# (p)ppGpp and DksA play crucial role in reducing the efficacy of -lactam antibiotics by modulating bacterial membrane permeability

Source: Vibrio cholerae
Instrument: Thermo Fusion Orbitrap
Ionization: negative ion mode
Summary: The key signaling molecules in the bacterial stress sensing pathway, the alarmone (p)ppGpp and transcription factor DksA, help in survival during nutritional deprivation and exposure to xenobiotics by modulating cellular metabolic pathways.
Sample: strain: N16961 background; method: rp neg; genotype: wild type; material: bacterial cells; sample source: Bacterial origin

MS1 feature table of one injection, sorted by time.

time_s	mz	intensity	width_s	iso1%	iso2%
696	702.472	1.1e4	43	-	-
696	533.134	9.5e3	16	-	-
696	236.999	8.9e3	82	-	-
696	750.527	8.5e3	28	-	-
696	204.993	8.5e3	84	-	-
696	492.165	8.1e3	14	-	-
696	356.999	6.9e3	83	-	-
696	599.014	6.8e3	13	-	-
696	207.005	6.5e3	16	-	-
696	372.991	6.0e3	16	-	-
698	101.934	3.4e4	52	-	-
698	574.423	3.3e4	7	40	-
698	113.926	2.9e4	59	-	-
698	180.989	1.9e4	130	-	-
698	117.919	1.4e4	53	-	-
698	222.984	1.3e4	52	-	-
698	286.996	1.2e4	76	-	-
698	91.014	1.1e4	41	-	-
698	133.923	1.1e4	53	-	-
698	689.510	1.0e4	16	-	-
698	102.932	9.8e3	60	-	-
698	127.001	9.4e3	108	-	-
698	505.333	5.7e3	9	-	-
700	321.220	3.6e4	7	-	-
700	744.556	3.1e4	37	-	-
700	192.929	2.9e4	71	-	-
700	645.264	1.9e4	7	-	-
700	294.982	1.5e4	76	-	-
700	673.482	8.6e3	34	-	-
700	354.983	7.9e3	87	-	-
700	287.013	6.6e3	73	-	-
700	468.992	6.3e3	7	-	-
702	130.983	3.0e4	66	-	-
702	685.482	3.0e4	48	28	-
702	367.231	1.8e4	20	-	-
702	775.550	1.5e4	48	62	-
702	719.543	1.1e4	32	-	-
702	150.947	1.0e4	37	-	-
702	243.890	8.4e3	30	-	-
702	774.483	8.4e3	16	-	-
